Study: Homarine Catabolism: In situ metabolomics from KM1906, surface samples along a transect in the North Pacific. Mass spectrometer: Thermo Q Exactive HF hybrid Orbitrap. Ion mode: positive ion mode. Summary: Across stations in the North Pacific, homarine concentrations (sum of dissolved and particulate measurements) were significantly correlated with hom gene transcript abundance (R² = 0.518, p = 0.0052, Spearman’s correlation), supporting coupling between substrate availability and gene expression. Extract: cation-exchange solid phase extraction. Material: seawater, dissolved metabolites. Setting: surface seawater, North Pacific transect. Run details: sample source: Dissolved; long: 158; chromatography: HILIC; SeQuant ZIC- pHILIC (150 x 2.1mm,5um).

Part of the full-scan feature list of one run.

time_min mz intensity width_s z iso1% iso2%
11.81 159.996 3.5e4 15 - - -
11.81 225.967 1.8e4 20 - - -
11.81 180.062 1.7e4 20 - - -
11.81 217.004 1.5e4 11 - - -
11.81 447.347 1.4e4 10 - - -
11.82 196.039 3.8e4 16 - - -
11.82 154.017 3.1e4 19 - - -
11.82 195.005 2.8e4 19 - - -
11.82 326.020 1.9e4 17 - - -
11.82 328.978 1.7e4 15 - - -
11.82 195.088 1.5e4 52 - - -
11.82 141.955 1.4e4 23 - - -
11.84 147.081 1.4e4 5 - - -
11.87 124.041 2.1e4 6 - - -
11.87 353.266 1.7e4 14 - - -
11.89 274.996 1.9e4 19 - - -
11.89 381.298 1.9e4 57 - - -
11.89 102.034 1.6e4 13 - - -
11.89 480.862 1.5e4 25 - - -
11.92 156.991 7.1e4 5 - - -
11.92 456.883 1.8e4 54 - - -
11.92 202.180 1.6e4 8 - - -
11.92 101.116 1.5e4 19 - - -
11.93 102.055 2.8e4 19 - - -
11.93 204.053 1.7e4 36 - - -
11.93 383.876 1.6e4 16 - - -
11.93 223.015 1.5e4 14 - - -
11.93 249.185 1.5e4 17 - - -
11.95 294.972 4.9e4 96 - - -
11.95 401.887 4.7e4 49 - - -
11.95 552.871 3.5e4 54 - - -
11.95 201.033 3.3e4 15 - - -
11.95 574.853 2.2e4 44 - - -
11.95 680.480 1.4e4 11 - - -
11.96 192.024 7.4e4 13 - - -
11.96 214.006 2.5e4 14 - - -
11.96 384.403 2.4e4 53 - - -
11.96 261.952 1.5e4 22 - - -
11.96 153.077 1.5e4 39 - - -
11.98 84.045 6.3e4 18 - - -
11.98 354.939 2.0e4 57 - - -
11.98 253.999 1.5e4 14 - - -
11.99 460.854 1.5e4 25 - - -
12.01 60.058 5.2e4 34 - - -
12.03 102.067 1.6e4 29 - - -
12.03 121.101 1.4e4 9 - - -
12.04 240.918 5.9e4 93 - - -
12.04 274.932 2.2e4 38 - - -
12.04 219.936 1.4e4 20 - - -
12.06 162.929 7.0e4 34 - - -
12.06 352.909 3.4e4 60 - - -
12.06 253.946 1.7e4 58 - - -
12.06 71.050 1.6e4 75 - - -
12.06 147.080 1.6e4 11 - - -
12.06 313.984 1.6e4 7 - - -
12.06 115.050 1.5e4 41 - - -
12.07 111.056 4.7e4 17 - - -
12.07 402.884 3.4e4 36 - - -
12.07 277.098 2.8e4 22 - - -
12.07 144.081 2.1e4 22 - - -
12.07 473.897 1.9e4 119 - - -
12.07 333.056 1.8e4 22 - - -
12.07 151.097 1.8e4 25 - - -
12.07 299.943 1.7e4 30 - - -
12.07 360.324 1.6e4 45 - - -
12.07 212.165 1.5e4 6 - - -
12.07 413.872 1.4e4 34 - - -
12.09 85.051 6.3e4 7 - - -
12.09 120.056 5.7e4 12 - - -
12.09 96.056 5.6e4 8 - - -
12.09 69.045 4.5e4 17 - - -
12.09 137.057 3.8e4 12 - - -
12.09 97.051 2.6e4 17 - - -
12.09 198.085 2.4e4 13 - - -
12.09 159.076 2.3e4 19 - - -
12.09 106.066 2.2e4 11 - - -
12.09 70.041 2.2e4 16 - - -
12.09 369.135 2.2e4 35 - - -
12.09 73.040 1.9e4 42 - - -
12.09 162.076 1.9e4 15 - - -
12.09 136.062 1.9e4 37 - - -
12.09 99.067 1.8e4 28 - - -
12.09 129.957 1.7e4 8 - - -
12.09 143.107 1.5e4 26 - - -
12.09 175.054 1.5e4 9 - - -
12.10 85.077 3.5e4 11 - - -
12.10 356.280 1.9e4 50 - - -
12.10 452.881 1.9e4 48 - - -
12.10 180.049 1.8e4 21 - - -
12.10 108.045 1.8e4 8 - - -
12.10 139.075 1.6e4 7 - - -
12.12 378.862 4.9e4 53 - - -
12.12 176.103 3.5e4 15 - - -
12.12 113.046 2.7e4 12 - - -
12.12 115.087 1.9e4 55 - - -
12.12 128.143 1.5e4 9 - - -
12.12 170.154 1.5e4 42 - - -
12.14 123.055 2.9e4 20 - - -
12.14 136.950 2.7e4 35 - - -
12.14 86.097 2.2e4 61 - - -
12.14 477.869 2.0e4 21 - - -
12.14 301.884 1.8e4 24 - - -
12.14 105.070 1.6e4 21 - - -
12.14 109.076 1.5e4 36 - - -
12.14 212.033 1.4e4 8 - - -
12.14 124.041 1.4e4 6 - - -
12.15 203.956 5.2e4 32 - - -
12.15 322.910 4.4e4 54 - - -
12.15 353.906 3.6e4 57 - - -
12.15 77.039 3.4e4 111 - - -
12.15 113.071 2.4e4 17 - - -
12.15 334.090 1.9e4 45 - - -
12.15 143.011 1.8e4 33 - - -
12.15 288.290 1.8e4 23 - - -
12.15 272.143 1.8e4 28 - - -
12.15 229.199 1.6e4 6 - - -
12.15 136.076 1.6e4 27 - - -
12.17 96.958 5.7e4 61 - - -
12.17 358.877 2.5e4 22 - - -
12.17 268.893 2.2e4 26 - - -
12.17 111.069 1.9e4 46 - - -
12.17 547.916 1.6e4 17 - - -
12.17 482.836 1.5e4 6 - - -
12.18 234.918 6.7e4 32 - - -
12.18 178.009 5.3e4 14 - - -
12.18 382.877 5.2e4 48 - - -
12.18 315.920 4.0e4 30 - - -
12.18 279.903 3.8e4 36 - - -
12.18 357.880 3.1e4 20 - - -
12.18 380.859 1.9e4 28 - - -
12.18 294.877 1.7e4 51 - - -
12.18 124.041 1.6e4 7 - - -
12.18 188.128 1.6e4 41 - - -
12.20 275.928 5.3e4 49 - - -
12.20 318.939 2.6e4 36 - - -
12.20 199.991 2.4e4 15 - - -
12.20 300.977 2.3e4 35 - - -
12.20 374.853 2.2e4 21 - - -
12.20 183.975 2.1e4 29 - - -
12.20 204.931 2.0e4 12 - - -
12.20 252.046 1.9e4 58 - - -
12.20 261.143 1.7e4 46 - - -
12.20 460.854 1.7e4 14 - - -
12.20 239.983 1.5e4 8 - - -
12.21 280.900 3.0e4 35 - - -
12.21 422.869 2.3e4 50 - - -
12.21 129.957 1.6e4 14 - - -
12.21 298.909 1.5e4 7 - - -
12.21 215.961 1.4e4 14 - - -
12.23 438.829 3.6e4 28 - - -
12.23 220.925 2.0e4 103 - - -
12.23 398.913 1.7e4 34 - - -
12.23 274.910 1.7e4 20 - - -
12.23 186.944 1.7e4 24 - - -
12.23 172.097 1.6e4 96 - - -
12.23 296.918 1.5e4 12 - - -
12.24 322.867 2.4e4 35 - - -
12.24 179.064 1.6e4 31 - - -
12.24 457.880 1.5e4 32 - - -
12.26 304.900 2.3e4 33 - - -
12.26 479.864 2.2e4 102 - - -
12.26 206.102 1.8e4 31 - - -
12.26 360.852 1.8e4 34 - - -
12.26 314.886 1.8e4 25 - - -
12.28 274.894 3.0e4 30 - - -
12.28 106.972 2.0e4 52 - - -
12.28 230.175 1.5e4 9 - - -
12.28 252.144 1.4e4 34 - - -
12.29 60.058 5.3e4 20 - - -
12.29 375.887 2.4e4 33 - - -
12.29 318.896 2.2e4 48 - - -
12.29 120.972 1.8e4 24 - - -
12.29 476.891 1.6e4 45 - - -
12.31 139.988 1.6e4 7 - - -
12.32 105.034 2.6e4 70 - - -
12.32 127.112 1.5e4 7 - - -
12.34 202.180 1.7e4 41 - - -
12.34 140.143 1.6e4 15 - - -
12.34 340.348 1.5e4 23 - - -
12.34 243.207 1.4e4 4 - - -
12.35 213.160 2.2e4 31 - - -
12.35 384.358 1.4e4 16 - - -
12.37 115.087 1.7e4 34 - - -
12.37 101.079 1.7e4 17 - - -
12.37 183.102 1.6e4 10 - - -
12.37 178.123 1.6e4 26 - - -
12.37 133.061 1.4e4 7 - - -
12.38 115.076 2.4e4 32 - - -
12.38 122.060 1.9e4 36 - - -
12.38 227.274 1.8e4 14 - - -
12.38 314.147 1.7e4 21 - - -
12.40 433.103 4.4e4 21 - - -
12.40 477.104 3.2e4 16 - - -
12.40 545.110 3.1e4 14 - - -
12.40 418.160 2.3e4 19 - - -
12.40 238.107 2.2e4 15 - - -
12.40 117.103 2.1e4 87 - - -
12.41 434.137 7.5e4 19 - - -
12.43 128.082 1.7e4 20 - - -
12.43 116.053 1.5e4 15 - - -
12.45 588.234 6.9e4 13 - - -
12.45 211.042 3.0e4 14 - - -
12.45 495.116 2.2e4 17 - - -
12.45 102.067 1.9e4 6 - - -
12.45 673.095 1.9e4 17 - - -
12.45 374.137 1.8e4 11 - - -
12.45 256.165 1.7e4 50 - - -
12.45 629.092 1.5e4 7 - - -
12.45 129.091 1.5e4 20 - - -
12.45 130.061 1.4e4 9 - - -
12.46 543.162 7.2e4 11 - - -
12.46 398.124 3.2e4 16 - - -
12.46 649.108 3.1e4 17 - - -
12.46 176.067 2.9e4 12 - - -
12.46 161.128 2.2e4 30 - - -
12.46 111.081 1.8e4 232 - - -
12.46 725.343 1.5e4 9 - - -
12.46 435.105 1.4e4 13 - - -
12.48 730.299 5.2e4 12 - - -
12.48 337.153 4.7e4 14 - - -
12.48 460.125 2.8e4 17 - - -
12.48 481.120 2.5e4 16 - - -
12.48 98.060 2.2e4 43 - - -
12.48 272.143 1.7e4 8 - - -
12.48 168.026 1.6e4 15 - - -
12.48 147.080 1.6e4 12 - - -
12.49 726.347 4.7e4 10 - - -
12.49 224.014 3.4e4 16 - - -
12.49 362.970 1.8e4 5 - - -
12.49 204.979 1.8e4 13 - - -
12.49 230.175 1.8e4 19 - - -
12.49 100.040 1.7e4 92 - - -
12.49 284.295 1.7e4 21 - - -
12.49 416.373 1.6e4 31 - - -
12.49 227.081 1.5e4 8 - - -
12.49 499.185 1.5e4 6 - - -
12.49 216.159 1.5e4 14 - - -
12.49 102.046 1.5e4 13 - - -
12.49 96.053 1.4e4 11 - - -
12.51 400.222 5.3e4 16 - - -
12.51 515.163 5.1e4 11 - - -
12.51 375.139 4.1e4 16 - - -
12.51 520.176 3.0e4 10 - - -
12.51 89.042 2.9e4 17 - - -
12.51 392.116 2.5e4 10 - - -
12.51 815.285 2.4e4 12 - - -
12.51 226.047 2.3e4 17 - - -
12.51 208.049 2.2e4 15 - - -
12.51 755.044 2.1e4 17 - - -
12.52 268.250 4.0e4 33 - - -
12.52 202.032 3.8e4 15 - - -
12.52 265.041 3.5e4 14 - - -
12.52 382.130 3.0e4 40 - - -
12.52 537.145 2.6e4 11 - - -
12.52 183.161 2.1e4 57 - - -
12.52 117.066 1.8e4 18 - - -
12.52 171.102 1.6e4 37 - - -
12.54 243.059 5.0e4 15 - - -
12.54 333.038 4.1e4 10 - - -
12.54 455.123 3.0e4 14 - - -
12.54 462.124 2.5e4 19 - - -
12.54 570.147 2.1e4 9 - - -
12.54 527.187 1.7e4 7 - - -
12.54 329.979 1.5e4 9 - - -
12.54 153.077 1.5e4 18 - - -
12.55 544.214 5.8e4 12 - - -
12.55 311.057 5.3e4 11 - - -
12.55 228.997 5.3e4 19 - - -
12.55 60.058 5.2e4 57 - - -
12.55 92.071 2.4e4 32 - - -
12.55 340.268 2.1e4 68 - - -
12.55 548.165 2.1e4 12 - - -
12.57 593.133 3.2e4 10 - - -
12.57 123.117 2.1e4 112 - - -
12.59 264.007 3.0e4 16 - - -
12.59 242.025 1.9e4 12 - - -
12.59 252.046 1.7e4 6 - - -
12.60 172.024 3.6e4 16 - - -
12.60 361.028 2.4e4 6 - - -
12.60 148.112 2.3e4 60 - - -
12.60 383.010 1.7e4 6 - - -
12.60 360.181 1.7e4 94 - - -
12.60 116.053 1.6e4 16 - - -
12.60 97.017 1.5e4 7 - - -
12.60 155.118 1.4e4 22 - - -
12.62 190.057 4.8e4 14 - - -
12.62 258.021 2.8e4 14 - - -
12.62 232.968 2.5e4 13 - - -
12.62 384.403 2.0e4 127 - - -
12.62 124.041 1.9e4 31 - - -
12.62 227.271 1.9e4 56 - - -
12.62 246.099 1.7e4 44 - - -
12.62 280.003 1.7e4 10 - - -
12.63 236.039 2.2e4 15 - - -
12.63 218.990 1.9e4 10 - - -
12.63 72.045 1.8e4 11 - - -
12.63 68.050 1.5e4 12 - - -
12.63 185.117 1.5e4 37 - - -
12.65 293.031 2.1e4 15 - - -
12.65 127.112 1.7e4 10 - - -
12.65 140.107 1.5e4 9 - - -
12.66 215.988 2.9e4 13 - - -
12.66 278.969 2.5e4 9 - - -
12.66 273.986 1.6e4 14 - - -
12.68 86.097 1.4e4 6 - - -
12.69 187.006 2.2e4 19 - - -
12.69 197.009 1.4e4 11 - - -
12.71 106.972 2.0e4 100 - - -
12.74 204.033 5.2e4 16 - - -
12.74 275.928 3.6e4 68 - - -
12.74 338.870 3.3e4 65 - - -
12.74 247.996 2.5e4 18 - - -
12.74 375.887 2.4e4 47 - - -
12.74 274.894 2.4e4 74 - - -
12.74 300.977 2.0e4 45 - - -
12.76 315.921 4.0e4 43 - - -
12.76 416.847 3.3e4 16 - - -
12.76 397.019 1.6e4 6 - - -
12.76 185.154 1.5e4 12 - - -
12.79 438.829 2.1e4 38 - - -
12.79 296.918 2.0e4 39 - - -
12.79 329.280 1.6e4 33 - - -
12.79 112.095 1.5e4 37 - - -
12.79 298.909 1.5e4 12 - - -
12.80 358.877 1.7e4 59 - - -
12.80 169.086 1.4e4 8 - - -
12.82 353.906 2.6e4 56 - - -
12.82 318.028 1.6e4 8 - - -
12.84 452.881 2.3e4 14 - - -
12.84 124.041 2.0e4 29 - - -
12.85 378.863 4.7e4 49 - - -
12.85 280.900 3.0e4 62 - - -
12.85 423.904 1.7e4 26 - - -
12.85 299.943 1.6e4 40 - - -
12.85 212.033 1.5e4 16 - - -
12.87 140.959 6.7e4 25 - - -
12.87 240.918 6.4e4 63 - - -
12.87 202.180 1.6e4 6 - - -
12.87 227.272 1.5e4 14 - - -
12.87 73.040 1.4e4 21 - - -
12.88 300.885 7.3e4 66 - - -
12.88 93.045 1.9e4 18 - - -
12.90 316.955 2.0e4 52 - - -
12.90 322.867 1.9e4 24 - - -
12.90 294.877 1.7e4 30 - - -
12.90 129.957 1.7e4 71 - - -
12.90 480.862 1.6e4 35 - - -
12.91 314.886 2.0e4 53 - - -
12.91 380.859 1.9e4 20 - - -
12.91 288.290 1.6e4 45 - - -
12.93 77.039 3.1e4 21 - - -
12.95 479.864 2.7e4 65 - - -
12.95 133.134 2.1e4 43 - - -
12.95 620.781 2.0e4 16 - - -
12.95 143.011 1.7e4 25 - - -
12.95 596.879 1.5e4 22 - - -
12.95 212.936 1.5e4 7 - - -
12.98 220.933 1.4e4 13 - - -
12.98 140.126 1.4e4 8 - - -
12.98 219.936 1.4e4 40 - - -
12.99 151.097 1.5e4 63 - - -
13.01 66.035 1.6e4 52 - - -
13.01 280.911 1.4e4 23 - - -
13.02 183.102 1.7e4 58 - - -
13.02 230.248 1.7e4 50 - - -
13.02 354.939 1.4e4 24 - - -
13.04 315.986 2.1e4 17 - - -
13.04 574.853 1.6e4 36 - - -
13.04 230.175 1.5e4 11 - - -
13.05 174.113 1.5e4 98 - - -
13.05 329.280 1.5e4 32 - - -
13.05 364.867 1.5e4 25 - - -
13.07 78.956 3.7e4 72 - - -
13.09 268.893 3.2e4 62 - - -
13.09 473.897 2.3e4 77 - - -
13.09 278.995 1.7e4 34 - - -
13.10 140.959 6.7e4 47 - - -
13.10 279.903 3.3e4 48 - - -
13.12 141.074 2.1e4 11 - - -
13.12 166.064 2.0e4 80 - - -
13.18 290.991 1.7e4 18 - - -
13.18 318.896 1.5e4 62 - - -
13.21 478.865 6.9e4 69 - - -
13.23 191.988 1.7e4 12 - - -
13.26 198.950 1.4e4 8 - - -
13.29 97.051 1.6e4 35 - - -
13.29 202.180 1.5e4 9 - - -
13.29 256.166 1.4e4 13 - - -
13.29 212.165 1.4e4 66 - - -
13.31 107.061 1.9e4 9 - - -
13.31 124.041 1.6e4 21 - - -
13.31 152.128 1.5e4 68 - - -
13.32 186.944 2.7e4 68 - - -
13.32 76.076 1.4e4 24 - - -
13.35 77.039 3.5e4 19 - - -
13.35 122.007 3.4e4 77 - - -
13.35 260.981 3.2e4 15 - - -
13.35 334.090 1.6e4 49 - - -
13.35 144.081 1.5e4 15 - - -
13.37 128.082 1.6e4 9 - - -
